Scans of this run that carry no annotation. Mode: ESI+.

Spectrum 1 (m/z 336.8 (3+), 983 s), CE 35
455.3;999
321.6;996
469.4;522
432.4;348
446.1;255
297.9;138
446.7;135
288.6;121
315.8;99
460.3;79
304.1;77
437.0;57
418.2;40
396.9;37
451.5;35
423.5;35
309.9;30
483.5;29

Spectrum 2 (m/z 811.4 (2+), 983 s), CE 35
736.9;999
680.5;469
788.4;179
1165.5;138
666.2;104
722.8;99
679.8;99
1164.6;81
1222.6;69
793.2;68
1066.4;62
794.1;62
1166.6;57
728.1;46
667.0;43
723.6;42
995.4;38
1065.5;36

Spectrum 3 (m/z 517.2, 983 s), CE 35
385.1;999
223.2;539
355.2;105
241.2;73
498.8;67
471.0;51
508.0;49
499.5;34
451.4;33
205.2;33
417.4;30
485.2;30
337.1;28
480.2;26
333.1;25
475.2;24
414.3;22
367.1;21

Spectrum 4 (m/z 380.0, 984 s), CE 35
311.9;999

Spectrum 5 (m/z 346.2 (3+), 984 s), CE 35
469.2;999
331.0;755
460.4;486
469.8;398
446.3;387
307.4;147
298.0;144
313.3;89
437.5;85
410.7;50
332.1;47
319.4;45
325.1;41
337.0;37
397.0;36
432.3;22

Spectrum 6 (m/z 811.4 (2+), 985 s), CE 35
736.9;999
680.2;394
1165.5;177
722.8;124
680.9;120
666.2;119
788.3;109
793.6;99
1066.5;69
789.1;68
1222.5;66
1164.5;57
728.1;51
738.0;49
1166.6;49
723.5;42
1065.5;41
667.0;35

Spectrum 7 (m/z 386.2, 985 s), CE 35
295.1;999
294.4;462
368.8;439
258.7;402
236.9;380
367.8;142
115.2;83
206.9;74
377.7;65
223.2;58
257.8;40
240.9;39
133.1;39
224.2;34
145.2;32
236.2;30
150.3;28
376.8;27

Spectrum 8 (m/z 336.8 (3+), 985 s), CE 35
455.4;999
321.7;899
469.4;404
446.3;390
432.4;370
298.1;151
288.7;123
315.4;99
460.2;80
303.9;73
410.7;68
423.6;67
312.4;44
327.6;44
396.7;35
460.8;35
483.4;31
316.0;29

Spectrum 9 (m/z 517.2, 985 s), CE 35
385.2;999
223.2;895
241.2;130
355.3;126
499.1;111
332.9;65
367.3;63
508.4;49
183.2;44
502.1;39
478.7;37
337.0;33
485.7;31
398.2;29
165.3;28
265.3;26
409.6;25
340.4;24

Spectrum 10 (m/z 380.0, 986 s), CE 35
311.9;999

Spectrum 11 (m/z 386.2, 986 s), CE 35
295.0;999
258.8;290
368.8;288
237.0;186
368.0;123
206.7;120
223.2;65
115.2;61
224.2;49
293.4;46
133.2;42
163.0;41
254.1;33
367.1;33
241.1;31
127.3;27
236.4;23
257.8;23

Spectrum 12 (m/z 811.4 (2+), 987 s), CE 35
736.7;999
680.2;589
737.4;337
788.5;269
1165.5;232
666.2;206
722.8;123
793.6;118
680.9;116
1164.5;105
1066.5;97
1222.5;89
1166.5;79
1221.4;58
1065.5;56
727.7;51
995.5;50
723.6;48

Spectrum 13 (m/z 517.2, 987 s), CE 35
385.1;999
223.3;579
355.2;208
499.2;125
241.2;92
205.1;50
435.6;48
175.3;46
462.0;45
506.5;43
484.0;42
497.1;41
316.3;40
349.3;33
504.8;29
362.4;27
402.9;27
459.1;26

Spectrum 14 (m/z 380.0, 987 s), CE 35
311.9;999
310.7;31

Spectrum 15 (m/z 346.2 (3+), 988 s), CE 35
469.4;999
331.0;492
460.4;353
446.3;250
297.9;125
307.2;99
313.2;80
332.2;68
410.6;34
324.9;25
319.7;25
318.9;22
437.2;21

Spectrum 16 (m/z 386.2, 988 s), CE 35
294.9;999
368.6;324
258.7;259
237.1;152
368.0;125
236.4;72
223.2;67
115.2;66
207.0;63
163.0;50
241.0;42
150.2;40
224.2;37
350.0;36
293.1;35
133.2;35
206.3;33
257.6;31

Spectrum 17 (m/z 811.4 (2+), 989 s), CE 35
736.9;999
680.2;417
788.4;192
723.0;189
666.4;175
1165.5;163
680.9;149
1164.6;80
1066.5;67
794.0;63
1222.5;63
737.9;57
793.3;48
727.9;41
1166.6;34
995.5;33
1065.5;32
1221.5;27

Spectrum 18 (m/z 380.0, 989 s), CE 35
311.9;999

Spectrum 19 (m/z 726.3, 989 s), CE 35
713.6;999
690.2;650
710.1;141
686.8;99
677.4;89
684.7;89
706.6;88
667.5;77
682.9;67
708.3;61
704.5;58
681.2;58
711.8;57
679.3;49
670.6;47
714.3;40
664.2;36
715.8;35

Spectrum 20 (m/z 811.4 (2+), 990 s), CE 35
737.0;999
680.4;587
788.5;229
736.3;176
1165.5;173
666.2;155
722.9;154
793.6;106
1222.5;99
1164.7;93
1066.4;75
1166.5;62
728.0;59
1065.4;51
802.2;44
995.4;42
667.0;37
681.4;35

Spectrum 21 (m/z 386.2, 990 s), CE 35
295.1;999
368.3;478
258.7;301
237.0;294
224.2;280
294.5;265
223.2;108
206.9;97
377.4;91
115.2;83
368.9;80
257.6;66
236.4;63
350.1;61
133.1;54
205.9;43
266.3;40
305.2;40

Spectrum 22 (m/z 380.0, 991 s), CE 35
312.0;999

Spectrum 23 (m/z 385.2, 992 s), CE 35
223.2;999
367.2;328
349.2;265
205.1;122
183.2;90
145.2;70
289.3;63
137.2;52
331.1;50
271.1;46
241.1;41
265.2;40
187.2;39
348.2;36
374.0;31
119.2;28
247.1;26
364.3;25

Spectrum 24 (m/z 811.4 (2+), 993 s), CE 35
736.9;999
680.6;385
1165.5;149
722.7;146
788.6;137
680.0;134
666.2;92
1222.5;79
1066.5;67
1166.5;61
1164.4;59
793.9;57
667.0;50
727.8;42
737.9;38
1065.5;38
723.4;37
1223.5;29

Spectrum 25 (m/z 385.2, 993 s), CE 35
223.2;999
349.1;274
367.1;205
289.1;156
205.1;106
183.2;75
145.1;59
331.1;58
307.0;54
241.3;44
137.2;38
325.2;37
121.2;30
119.4;30
265.1;27
165.2;27
187.2;25
319.1;23

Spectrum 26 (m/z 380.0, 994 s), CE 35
311.9;999

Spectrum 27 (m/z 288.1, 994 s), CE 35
112.2;999
177.1;792
270.1;492
95.2;415
138.2;375
221.2;52
279.1;40

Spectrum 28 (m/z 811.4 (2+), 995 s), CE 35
736.7;999
680.2;527
737.5;294
1165.5;200
722.9;194
680.9;177
666.4;162
788.3;140
789.0;118
1222.5;92
793.3;82
1066.4;76
1164.5;72
728.0;71
1166.6;45
995.4;36
1065.4;30
308.2;30

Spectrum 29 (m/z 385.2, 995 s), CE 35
223.2;999
367.1;242
349.2;207
205.1;140
289.3;125
183.2;86
137.2;56
331.1;52
145.2;50
307.1;43
241.2;40
247.2;39
165.1;35
121.2;28
348.5;24

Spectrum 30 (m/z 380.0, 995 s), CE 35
311.9;999

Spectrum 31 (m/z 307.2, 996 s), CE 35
243.2;999
215.2;609
262.2;100
289.1;35

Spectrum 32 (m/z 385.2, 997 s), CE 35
223.2;999
349.0;296
367.2;280
289.2;120
205.1;113
145.2;74
183.2;59
331.2;54
265.3;44
165.1;38
137.3;35
307.0;34
121.2;28
241.1;23
187.1;22
271.2;22

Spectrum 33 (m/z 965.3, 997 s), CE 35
947.4;999
625.1;895
492.5;385

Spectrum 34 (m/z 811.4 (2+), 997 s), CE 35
736.8;999
680.3;437
737.4;259
1165.6;162
666.4;150
788.3;146
681.0;144
722.9;131
793.6;98
1222.5;82
1164.5;80
738.0;64
1166.6;62
728.0;62
1066.5;52
1065.6;48
789.1;42
780.4;32

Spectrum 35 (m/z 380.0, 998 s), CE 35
312.0;999
311.2;193
310.0;38

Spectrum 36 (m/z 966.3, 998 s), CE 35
953.5;999
937.4;162
927.4;145
916.2;135
904.0;129
949.1;110
945.0;107
943.7;103
879.1;83
895.8;75
942.8;63
786.3;51
627.2;50
948.4;41
880.6;37
922.5;36
797.3;35
579.2;34

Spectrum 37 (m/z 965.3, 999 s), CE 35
765.4;999
627.6;883
921.2;807
687.3;653
640.9;553
947.1;377
290.9;330

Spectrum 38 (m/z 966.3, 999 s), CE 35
934.3;999
949.9;833
944.6;789
953.8;639
933.2;363
842.3;322
946.7;280
940.8;264
941.5;261
852.7;191
348.1;188
800.1;172
947.4;168
528.4;139
694.0;127
560.2;87
740.4;85
371.1;85

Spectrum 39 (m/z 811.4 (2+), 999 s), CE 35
737.0;999
680.2;575
736.3;258
788.2;180
1165.5;180
666.2;162
681.0;134
1164.5;130
723.0;122
1222.5;89
1066.5;79
794.0;62
1166.5;60
1065.5;59
793.2;59
789.0;57
727.7;53
1221.6;52

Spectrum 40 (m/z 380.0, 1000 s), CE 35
311.9;999

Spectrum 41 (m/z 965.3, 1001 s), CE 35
331.9;999
917.0;505
874.3;444
943.5;413
921.5;383
925.1;337
947.2;314
583.1;270
733.4;209
803.1;162
510.5;132
508.8;115
920.5;109
521.2;71

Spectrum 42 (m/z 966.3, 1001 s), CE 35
953.3;999
944.8;651
940.4;526
855.2;427
946.5;402
952.1;375
918.7;305
926.5;284
954.0;217
912.6;142
950.1;140
629.9;137
914.1;130
444.4;119
509.0;76
757.5;61
859.9;53
775.6;43

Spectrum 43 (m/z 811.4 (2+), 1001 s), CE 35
736.7;999
680.2;514
737.5;286
1165.5;169
722.9;148
788.3;142
793.5;131
666.3;126
680.9;114
788.9;96
1164.6;94
1222.6;93
1066.5;73
728.1;61
1166.6;58
1065.4;44
1223.7;41
723.5;38

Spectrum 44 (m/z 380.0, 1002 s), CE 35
311.9;999

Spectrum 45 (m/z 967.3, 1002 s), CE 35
954.1;999
949.4;398
945.1;321
938.3;304
937.4;231
941.5;196
950.1;153
955.2;134
641.4;112
522.0;100
835.2;82
707.0;82
935.3;78
512.6;70
930.2;65
593.4;55
855.0;48
749.5;31

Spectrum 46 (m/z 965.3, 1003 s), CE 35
578.1;999
773.4;850
347.4;713
890.2;662
535.1;497
901.4;460
834.3;398
651.1;335

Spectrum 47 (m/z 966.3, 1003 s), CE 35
943.6;999
946.8;927
920.7;890
934.8;800
945.2;710
949.6;658
939.3;571
953.7;378
893.1;296
550.0;249
954.4;219
950.7;207
620.4;168
862.6;138
725.3;103
921.8;74

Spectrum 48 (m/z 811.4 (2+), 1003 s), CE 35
736.7;999
680.2;509
737.6;323
680.9;239
1165.6;232
788.5;224
666.2;161
722.8;135
793.7;125
1222.6;100
1164.5;95
1066.5;82
1166.5;74
723.6;61
727.7;61
1221.6;48
995.4;39
308.2;35

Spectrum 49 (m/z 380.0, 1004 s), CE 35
311.9;999

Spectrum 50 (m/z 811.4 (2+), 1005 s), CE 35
736.9;999
680.3;487
788.5;142
1165.5;118
722.8;92
666.2;84
793.6;72
1164.6;60
1222.6;55
1066.4;53
738.1;47
1166.5;43
727.8;42
723.6;39
666.8;38
1065.5;32
995.5;30
1223.5;24

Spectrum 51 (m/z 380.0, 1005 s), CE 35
311.9;999

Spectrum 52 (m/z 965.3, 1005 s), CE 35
330.0;999
948.7;761
731.1;539
641.1;483
947.2;429
574.4;335
700.2;301
437.1;146

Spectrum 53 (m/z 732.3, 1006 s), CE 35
436.2;999
714.3;962
484.2;853
466.0;827
684.1;561
524.8;301
646.2;287
710.0;255
688.1;235
713.2;226
640.2;205
558.8;185
286.2;165
666.2;135
469.3;128
573.5;127
638.1;124
580.3;122

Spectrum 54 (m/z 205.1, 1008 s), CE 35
188.1;999

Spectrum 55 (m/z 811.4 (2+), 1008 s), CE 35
736.9;999
680.2;473
788.2;143
722.7;126
666.1;125
681.0;118
1165.5;116
1164.7;88
793.6;86
789.0;72
1222.5;70
1066.5;68
667.0;52
723.5;51
1166.5;44
1065.5;44
995.5;39
737.9;37

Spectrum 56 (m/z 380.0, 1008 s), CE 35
311.9;999

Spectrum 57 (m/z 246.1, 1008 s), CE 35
228.1;999
204.0;566
200.2;410
171.2;236
236.9;201
211.1;155
218.3;145
177.1;135
223.0;132
229.0;106
202.4;105
223.6;89
215.3;78
205.2;76
170.2;75
226.4;70
209.2;70
121.2;67

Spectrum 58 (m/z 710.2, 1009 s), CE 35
353.0;999
590.0;180
260.1;73
358.2;63
534.1;39
691.6;27
697.0;26
685.5;22
664.0;22
673.0;22
414.0;21
553.7;21

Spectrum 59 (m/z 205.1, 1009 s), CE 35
188.2;999

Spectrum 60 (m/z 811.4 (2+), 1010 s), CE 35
736.7;999
680.2;564
737.4;363
1165.5;218
788.3;152
666.3;147
722.9;145
680.9;142
1222.5;97
1066.5;88
793.5;86
1164.6;84
728.1;75
788.9;63
1065.5;50
1166.6;46
723.5;44
738.1;35

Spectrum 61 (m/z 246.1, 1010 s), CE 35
204.1;999
228.2;924
171.1;291
200.2;207
169.9;202
218.2;201
236.7;187
209.1;141
176.5;140
205.1;136
211.2;108
104.5;102
216.4;98
174.3;93
189.6;90
193.6;82
186.0;80
202.4;73

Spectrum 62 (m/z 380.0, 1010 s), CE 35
312.0;999

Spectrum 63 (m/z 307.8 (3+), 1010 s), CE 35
411.8;999
425.7;79
298.6;62
397.8;46
426.3;33
347.3;27
292.1;21

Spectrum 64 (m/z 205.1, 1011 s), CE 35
188.1;999

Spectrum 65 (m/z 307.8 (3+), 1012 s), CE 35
411.9;999
425.7;82
298.6;55
397.7;27
347.4;27
426.3;23

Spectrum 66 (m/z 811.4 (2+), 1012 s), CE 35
736.8;999
680.2;499
737.6;270
788.5;174
723.0;157
1165.6;150
666.3;139
681.0;137
793.6;82
1222.5;81
1164.7;80
1166.6;60
728.2;55
1066.5;50
1065.5;40
995.5;32
994.4;24
1067.5;23

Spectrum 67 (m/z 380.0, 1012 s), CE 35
311.9;999

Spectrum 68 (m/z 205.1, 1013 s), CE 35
188.1;999

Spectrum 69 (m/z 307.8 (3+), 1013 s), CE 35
411.8;999
425.9;86
298.6;44
397.7;28
347.2;26

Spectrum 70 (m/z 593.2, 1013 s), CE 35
205.2;999
188.2;473
381.2;26

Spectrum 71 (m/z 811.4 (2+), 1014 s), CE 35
736.8;999
680.2;509
737.5;236
788.5;221
1165.5;152
722.9;146
681.0;137
666.2;119
1164.6;112
1222.6;85
1066.5;84
794.0;56
802.0;53
667.0;51
793.2;48
1166.6;48
1065.5;45
995.4;41

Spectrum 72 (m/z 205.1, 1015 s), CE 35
188.1;999

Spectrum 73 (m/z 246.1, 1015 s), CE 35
228.2;999
204.0;632
170.9;540
218.2;441
200.2;441
190.2;240
210.3;216
180.2;201
217.0;192
205.3;183
121.3;178
227.6;176
185.2;139
177.2;136
237.6;130
229.3;127
142.4;87
240.9;83

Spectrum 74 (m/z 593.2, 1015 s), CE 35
205.1;999
188.2;383
381.4;23

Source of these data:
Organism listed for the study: Spinacia oleracea
Mass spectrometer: LTQ-FT (Thermo Fisher Scientific)
Sample: cultivar: Kurohaminstarland; tissue: leaf; organism: Spinacia oleracea
Data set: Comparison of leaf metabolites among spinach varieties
